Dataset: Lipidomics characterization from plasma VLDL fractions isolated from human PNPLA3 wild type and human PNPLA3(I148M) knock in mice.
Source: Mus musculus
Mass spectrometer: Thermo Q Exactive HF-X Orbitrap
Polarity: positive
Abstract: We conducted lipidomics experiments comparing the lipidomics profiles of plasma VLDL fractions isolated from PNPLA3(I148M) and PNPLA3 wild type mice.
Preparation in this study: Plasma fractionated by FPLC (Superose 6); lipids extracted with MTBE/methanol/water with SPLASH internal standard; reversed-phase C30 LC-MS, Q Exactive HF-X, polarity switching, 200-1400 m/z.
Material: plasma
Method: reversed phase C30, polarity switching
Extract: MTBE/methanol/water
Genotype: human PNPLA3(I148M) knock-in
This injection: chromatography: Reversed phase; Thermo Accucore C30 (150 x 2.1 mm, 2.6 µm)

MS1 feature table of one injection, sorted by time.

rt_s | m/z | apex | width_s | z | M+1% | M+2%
1524 | 213.0047 | 2.0e5 | 4 | - | - | -
1524 | 220.1556 | 2.0e5 | 11 | - | - | -
1524 | 299.2079 | 2.0e5 | 14 | - | - | -
1524 | 363.1542 | 1.9e5 | 12 | - | - | -
1525 | 295.1876 | 1.1e6 | 27 | - | - | -
1525 | 331.2603 | 1.1e6 | 8 | 1 | 20 | -
1525 | 253.1771 | 1.1e6 | 9 | - | - | -
1525 | 224.1508 | 1.0e6 | 10 | - | - | -
1525 | 210.1734 | 9.2e5 | 5 | - | - | -
1525 | 246.1014 | 8.6e5 | 10 | 1 | 25 | -
1525 | 321.2032 | 8.1e5 | 12 | - | - | -
1525 | 319.2240 | 7.1e5 | 12 | - | - | -
1525 | 235.1917 | 5.3e5 | 19 | - | - | -
1525 | 331.2239 | 4.0e5 | 18 | - | - | -
1525 | 309.2397 | 3.7e5 | 8 | - | - | -
1525 | 352.2088 | 3.6e5 | 10 | - | - | -
1525 | 242.1724 | 3.4e5 | 11 | - | - | -
1525 | 349.1980 | 3.2e5 | 10 | - | - | -
1525 | 230.1864 | 3.2e5 | 11 | - | - | -
1525 | 403.3181 | 2.9e5 | 11 | - | - | -
1525 | 338.1933 | 2.6e5 | 12 | - | - | -
1525 | 362.1931 | 2.5e5 | 7 | - | - | -
1525 | 282.1923 | 2.5e5 | 26 | - | - | -
1525 | 319.1876 | 2.4e5 | 12 | - | - | -
1525 | 387.3230 | 2.2e5 | 15 | - | - | -
1525 | 320.1830 | 2.1e5 | 11 | - | - | -
1526 | 353.2294 | 7.5e5 | 16 | - | - | -
1526 | 573.9003 | 7.2e5 | 3 | - | - | -
1526 | 295.2241 | 6.7e5 | 13 | - | - | -
1526 | 261.0658 | 6.5e5 | 10 | - | - | -
1526 | 211.0927 | 6.5e5 | 13 | - | - | -
1526 | 269.2335 | 6.0e5 | 8 | - | - | -
1526 | 281.2335 | 5.6e5 | 16 | - | - | -
1526 | 398.3026 | 5.5e5 | 11 | - | - | -
1526 | 229.1660 | 5.0e5 | 23 | - | - | -
1526 | 301.2234 | 4.5e5 | 11 | - | - | -
1526 | 237.2074 | 3.0e5 | 33 | - | - | -
1526 | 365.2294 | 2.8e5 | 16 | - | - | -
1526 | 273.0856 | 2.7e5 | 9 | - | - | -
1526 | 243.0194 | 2.6e5 | 17 | - | - | -
1526 | 327.2138 | 2.3e5 | 27 | - | - | -
1526 | 289.2021 | 2.1e5 | 15 | - | - | -
1526 | 317.2447 | 1.9e5 | 11 | - | - | -
1527 | 362.1508 | 7.9e5 | 28 | - | - | -
1527 | 347.2302 | 6.9e5 | 7 | - | - | -
1527 | 347.2553 | 5.1e5 | 13 | - | - | -
1527 | 293.2083 | 4.9e5 | 24 | - | - | -
1527 | 242.1976 | 4.8e5 | 9 | - | - | -
1527 | 305.2083 | 3.4e5 | 20 | - | - | -
1527 | 325.2345 | 3.2e5 | 22 | - | - | -
1527 | 257.1972 | 2.7e5 | 16 | - | - | -
1527 | 355.2452 | 2.5e5 | 25 | - | - | -
1527 | 256.0871 | 2.5e5 | 18 | - | - | -
1527 | 317.2083 | 2.3e5 | 12 | - | - | -
1527 | 305.0289 | 2.1e5 | 39 | - | - | -
1527 | 204.0881 | 1.8e5 | 17 | - | - | -
1527 | 303.2179 | 1.8e5 | 11 | - | - | -
1527 | 257.0906 | 1.8e5 | 19 | - | - | -
1528 | 255.1564 | 1.1e6 | 31 | - | - | -
1528 | 203.1504 | 9.9e5 | 26 | - | - | -
1528 | 225.1460 | 8.8e5 | 12 | - | - | -
1528 | 215.1616 | 8.2e5 | 12 | - | - | -
1528 | 213.1710 | 7.9e5 | 22 | - | - | -
1528 | 311.2187 | 4.5e5 | 25 | - | - | -
1528 | 216.1457 | 2.5e5 | 26 | - | - | -
1528 | 339.2503 | 2.4e5 | 9 | - | - | -
1528 | 254.1975 | 2.3e5 | 15 | - | - | -
1528 | 268.2131 | 2.0e5 | 11 | - | - | -
1529 | 271.1876 | 8.6e5 | 26 | - | - | -
1529 | 234.1348 | 3.8e5 | 15 | - | - | -
1529 | 349.2710 | 2.8e5 | 11 | - | - | -
1529 | 281.2081 | 2.4e5 | 26 | - | - | -
1529 | 201.1712 | 2.4e5 | 32 | - | - | -
1529 | 316.1510 | 2.3e5 | 16 | - | - | -
1529 | 384.2868 | 2.0e5 | 10 | - | - | -
1530 | 758.5699 | 1.2e6 | 7 | 1 | 42 | -
1530 | 760.5847 | 6.0e5 | 9 | - | - | -
1530 | 782.5693 | 3.0e5 | 8 | - | - | -
1530 | 753.6134 | 2.3e5 | 6 | - | - | -
1531 | 221.1762 | 9.8e5 | 20 | - | - | -
1531 | 240.1822 | 3.1e5 | 25 | - | - | -
1531 | 273.1921 | 3.1e5 | 19 | - | - | -
1531 | 217.1659 | 2.3e5 | 19 | - | - | -
1532 | 249.1459 | 6.6e5 | 20 | - | - | -
1532 | 292.1515 | 4.1e5 | 13 | - | - | -
1532 | 314.1525 | 4.0e5 | 14 | - | - | -
1532 | 259.1874 | 3.4e5 | 12 | - | - | -
1532 | 230.1613 | 2.3e5 | 16 | - | - | -
1532 | 321.1781 | 2.2e5 | 15 | - | - | -
1532 | 360.1581 | 2.2e5 | 12 | - | - | -
1532 | 265.1407 | 1.9e5 | 16 | - | - | -
1532 | 257.1720 | 1.0e6 | 20 | - | - | -
1532 | 265.2386 | 9.6e5 | 19 | 1 | 19 | -
1532 | 335.2552 | 7.5e5 | 19 | 1 | 17 | -
1532 | 275.1614 | 4.0e5 | 23 | - | - | -
1533 | 226.1679 | 9.6e5 | 15 | - | - | -
1534 | 786.6015 | 4.9e5 | 10 | - | - | -
1535 | 251.2231 | 9.9e5 | 25 | - | - | -
1536 | 225.1581 | 4.8e5 | 16 | - | - | -
1536 | 227.1770 | 4.3e5 | 14 | - | - | -
1536 | 288.1782 | 4.1e5 | 19 | - | - | -
1536 | 246.1755 | 2.9e5 | 17 | - | - | -
1536 | 214.1664 | 1.8e5 | 21 | - | - | -
1538 | 256.1760 | 4.0e5 | 42 | - | - | -
1538 | 242.1613 | 3.9e5 | 41 | - | - | -
1538 | 225.1815 | 3.9e5 | 21 | - | - | -
1538 | 285.2033 | 1.9e5 | 24 | - | - | -
1538 | 274.1658 | 1.7e5 | 16 | - | - | -
1539 | 302.1933 | 3.1e5 | 17 | - | - | -
1539 | 294.1672 | 3.1e5 | 15 | - | - | -
1539 | 314.1932 | 2.0e5 | 21 | - | - | -
1539 | 359.2150 | 1.9e5 | 14 | - | - | -
1539 | 301.1980 | 2.0e5 | 15 | - | - | -
1543 | 287.1825 | 5.3e5 | 28 | - | - | -
1543 | 220.0697 | 2.6e5 | 20 | - | - | -
1543 | 316.0017 | 2.2e5 | 22 | - | - | -
1544 | 248.1058 | 3.8e5 | 21 | - | - | -
1544 | 250.1038 | 1.9e5 | 18 | - | - | -
1545 | 247.0498 | 2.6e5 | 27 | - | - | -
1546 | 245.0544 | 7.0e5 | 24 | - | - | -
1546 | 351.1286 | 4.3e5 | 21 | - | - | -
1546 | 294.1110 | 3.8e5 | 18 | - | - | -
1546 | 227.0905 | 3.7e5 | 20 | - | - | -
1546 | 399.2447 | 2.0e5 | 15 | - | - | -
1547 | 218.0715 | 5.0e5 | 20 | - | - | -
1547 | 296.9707 | 2.9e5 | 22 | - | - | -
1554 | 223.0701 | 7.9e5 | 41 | - | - | -
1554 | 225.0656 | 3.4e5 | 43 | - | - | -
1559 | 242.0349 | 5.5e5 | 6 | - | - | -
1559 | 201.0084 | 2.1e5 | 5 | - | - | -
1559 | 256.0869 | 2.0e5 | 6 | - | - | -
1562 | 758.5706 | 7.3e5 | 4 | 1 | 47 | -
1562 | 496.3403 | 4.9e5 | 4 | - | - | -
1562 | 760.5847 | 3.5e5 | 4 | - | - | -
1562 | 524.3719 | 3.4e5 | 3 | - | - | -
1562 | 786.6014 | 3.0e5 | 7 | - | - | -
1562 | 685.6251 | 1.9e5 | 6 | - | - | -
1562 | 223.0150 | 1.8e5 | 20 | - | - | -
1579 | 417.1757 | 2.2e5 | 48 | 1 | 19 | -
1659 | 496.3405 | 4.0e5 | 5 | - | - | -
1659 | 758.5705 | 3.4e5 | 4 | - | - | -
1659 | 524.3719 | 2.8e5 | 3 | - | - | -
1665 | 758.5707 | 3.8e5 | 4 | 1 | 49 | -
1665 | 496.3402 | 2.7e5 | 5 | - | - | -
1675 | 758.5704 | 6.1e5 | 4 | 1 | 43 | -
1675 | 496.3402 | 3.6e5 | 4 | - | - | -
1675 | 524.3717 | 3.0e5 | 4 | - | - | -
1675 | 760.5840 | 2.6e5 | 4 | - | - | -
1684 | 758.5703 | 5.5e5 | 4 | - | - | -
1684 | 261.1308 | 4.5e5 | 4 | - | - | -
1684 | 701.6196 | 3.3e5 | 4 | 1 | 50 | -
1684 | 261.0659 | 3.3e5 | 4 | - | - | -
1684 | 371.2772 | 3.2e5 | 4 | - | - | -
1684 | 760.5835 | 2.9e5 | 4 | - | - | -
1684 | 443.3346 | 2.7e5 | 6 | - | - | -
1684 | 205.1450 | 2.3e5 | 4 | - | - | -
1684 | 305.1573 | 2.1e5 | 4 | - | - | -
1684 | 415.3032 | 2.0e5 | 4 | - | - | -
1684 | 681.6509 | 1.8e5 | 4 | - | - | -
1701 | 758.5704 | 5.5e5 | 4 | 1 | 37 | -
1701 | 496.3404 | 5.1e5 | 4 | - | - | -
1701 | 524.3719 | 3.5e5 | 4 | - | - | -
1701 | 701.6199 | 3.1e5 | 5 | 1 | 54 | -
1701 | 760.5840 | 2.2e5 | 5 | - | - | -
1701 | 336.3257 | 1.8e5 | 4 | - | - | -
1701 | 786.6017 | 1.7e5 | 5 | - | - | -
1710 | 496.3402 | 2.6e5 | 3 | - | - | -
1710 | 758.5703 | 2.0e5 | 4 | - | - | -
